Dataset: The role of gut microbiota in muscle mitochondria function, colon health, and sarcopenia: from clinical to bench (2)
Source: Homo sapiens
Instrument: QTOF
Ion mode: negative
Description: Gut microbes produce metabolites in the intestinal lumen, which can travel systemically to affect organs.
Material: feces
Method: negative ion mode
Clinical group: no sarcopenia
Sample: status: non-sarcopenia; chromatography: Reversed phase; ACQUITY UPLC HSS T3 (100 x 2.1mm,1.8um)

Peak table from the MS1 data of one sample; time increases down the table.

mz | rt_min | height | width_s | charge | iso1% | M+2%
289.165 | 3.92 | 3.3e2 | 4 | - | - | -
192.958 | 3.93 | 9.3e2 | 37 | - | - | -
402.155 | 3.93 | 8.2e2 | 4 | - | - | -
343.082 | 3.93 | 5.3e2 | 3 | - | - | -
585.307 | 3.93 | 4.9e2 | 2 | - | - | -
411.205 | 3.94 | 4.1e2 | 2 | - | - | -
209.949 | 3.96 | 1.0e3 | 28 | - | - | -
239.129 | 3.96 | 6.3e2 | 2 | - | - | -
189.858 | 3.96 | 3.1e2 | 4 | - | - | -
217.851 | 3.97 | 5.6e2 | 12 | - | - | -
275.092 | 3.97 | 3.8e2 | 3 | - | - | -
258.819 | 3.97 | 3.6e2 | 10 | - | - | -
184.883 | 3.98 | 3.1e2 | 6 | - | - | -
214.030 | 3.99 | 6.5e2 | 3 | - | - | -
314.060 | 3.99 | 5.7e2 | 3 | - | - | -
425.181 | 3.99 | 4.9e2 | 2 | - | - | -
323.161 | 3.99 | 4.7e2 | 4 | - | - | -
243.897 | 3.99 | 4.5e2 | 5 | - | - | -
407.170 | 4.00 | 8.9e2 | 3 | - | - | -
238.074 | 4.00 | 8.4e2 | 4 | - | - | -
241.048 | 4.00 | 8.1e2 | 3 | - | - | -
298.947 | 4.00 | 6.7e2 | 3 | - | - | -
236.093 | 4.00 | 6.6e2 | 3 | - | - | -
320.906 | 4.00 | 5.9e2 | 3 | - | - | -
215.129 | 4.00 | 5.8e2 | 38 | - | - | -
276.020 | 4.00 | 4.9e2 | 3 | - | - | -
317.035 | 4.00 | 4.5e2 | 3 | - | - | -
300.943 | 4.00 | 3.5e2 | 2 | - | - | -
335.131 | 4.00 | 3.3e2 | 2 | - | - | -
148.077 | 4.01 | 4.6e2 | 4 | - | - | -
376.923 | 4.01 | 3.9e2 | 3 | - | - | -
182.009 | 4.02 | 7.4e2 | 5 | - | - | -
138.020 | 4.02 | 5.7e2 | 5 | - | - | -
415.179 | 4.02 | 5.5e2 | 3 | - | - | -
111.075 | 4.02 | 4.6e2 | 3 | - | - | -
210.077 | 4.02 | 3.3e2 | 3 | - | - | -
329.101 | 4.02 | 1.2e3 | 3 | - | - | -
392.097 | 4.02 | 8.3e2 | 4 | - | - | -
521.251 | 4.02 | 3.3e2 | 2 | - | - | -
548.269 | 4.03 | 4.6e2 | 4 | - | - | -
119.947 | 4.03 | 4.1e2 | 40 | - | - | -
261.889 | 4.03 | 4.1e2 | 3 | - | - | -
365.078 | 4.03 | 3.7e2 | 2 | - | - | -
285.171 | 4.04 | 5.2e2 | 4 | - | - | -
119.037 | 4.04 | 3.2e2 | 4 | - | - | -
289.165 | 4.05 | 4.4e2 | 3 | - | - | -
265.108 | 4.06 | 1.2e3 | 3 | - | - | -
599.287 | 4.06 | 5.6e2 | 3 | - | - | -
253.827 | 4.06 | 3.3e2 | 3 | - | - | -
437.098 | 4.07 | 9.2e2 | 3 | - | - | -
375.097 | 4.07 | 5.8e2 | 4 | - | - | -
380.902 | 4.07 | 5.5e2 | 3 | - | - | -
146.025 | 4.07 | 5.0e2 | 4 | - | - | -
129.055 | 4.07 | 5.0e2 | 4 | - | - | -
160.040 | 4.07 | 4.8e2 | 3 | - | - | -
203.046 | 4.07 | 4.2e2 | 3 | - | - | -
131.038 | 4.07 | 4.0e2 | 2 | - | - | -
484.098 | 4.07 | 3.0e2 | 2 | - | - | -
421.103 | 4.07 | 1.3e3 | 4 | 1 | 28 | -
116.050 | 4.07 | 1.2e3 | 3 | - | - | -
130.066 | 4.07 | 1.1e3 | 3 | - | - | -
190.051 | 4.07 | 1.1e3 | 4 | - | - | -
363.098 | 4.07 | 1.1e3 | 3 | - | - | -
328.042 | 4.07 | 8.6e2 | 3 | - | - | -
127.870 | 4.07 | 8.4e2 | 5 | - | - | -
132.046 | 4.07 | 8.2e2 | 4 | - | - | -
218.045 | 4.07 | 8.0e2 | 4 | - | - | -
407.124 | 4.07 | 7.8e2 | 3 | - | - | -
172.040 | 4.07 | 6.8e2 | 4 | - | - | -
234.041 | 4.07 | 6.7e2 | 3 | - | - | -
405.108 | 4.07 | 6.6e2 | 4 | - | - | -
186.056 | 4.07 | 6.3e2 | 4 | - | - | -
439.112 | 4.07 | 5.9e2 | 3 | - | - | -
435.083 | 4.07 | 4.9e2 | 3 | - | - | -
382.900 | 4.07 | 4.8e2 | 3 | - | - | -
241.144 | 4.07 | 4.6e2 | 2 | - | - | -
162.056 | 4.07 | 4.3e2 | 2 | - | - | -
232.059 | 4.07 | 4.2e2 | 5 | - | - | -
393.109 | 4.07 | 3.7e2 | 2 | - | - | -
468.104 | 4.07 | 3.7e2 | 2 | - | - | -
286.069 | 4.07 | 3.6e2 | 2 | - | - | -
335.104 | 4.07 | 3.3e2 | 2 | - | - | -
176.071 | 4.07 | 3.1e2 | 3 | - | - | -
394.104 | 4.07 | 2.9e2 | 2 | - | - | -
349.118 | 4.08 | 1.4e3 | 3 | 1 | 25 | -
236.056 | 4.08 | 1.1e3 | 3 | - | - | -
330.928 | 4.08 | 1.1e3 | 3 | - | - | -
347.103 | 4.08 | 6.5e2 | 3 | - | - | -
142.066 | 4.08 | 6.4e2 | 3 | - | - | -
289.043 | 4.08 | 5.8e2 | 3 | - | - | -
365.113 | 4.08 | 4.9e2 | 3 | - | - | -
262.024 | 4.08 | 4.4e2 | 5 | - | - | -
261.102 | 4.08 | 3.2e2 | 2 | - | - | -
191.046 | 4.09 | 9.2e2 | 4 | - | - | -
263.093 | 4.09 | 4.6e2 | 2 | - | - | -
466.088 | 4.09 | 3.1e2 | 2 | - | - | -
363.941 | 4.09 | 2.5e2 | 5 | - | - | -
193.050 | 4.10 | 6.6e2 | 3 | - | - | -
136.077 | 4.11 | 5.6e2 | 5 | - | - | -
245.139 | 4.11 | 5.2e2 | 3 | - | - | -
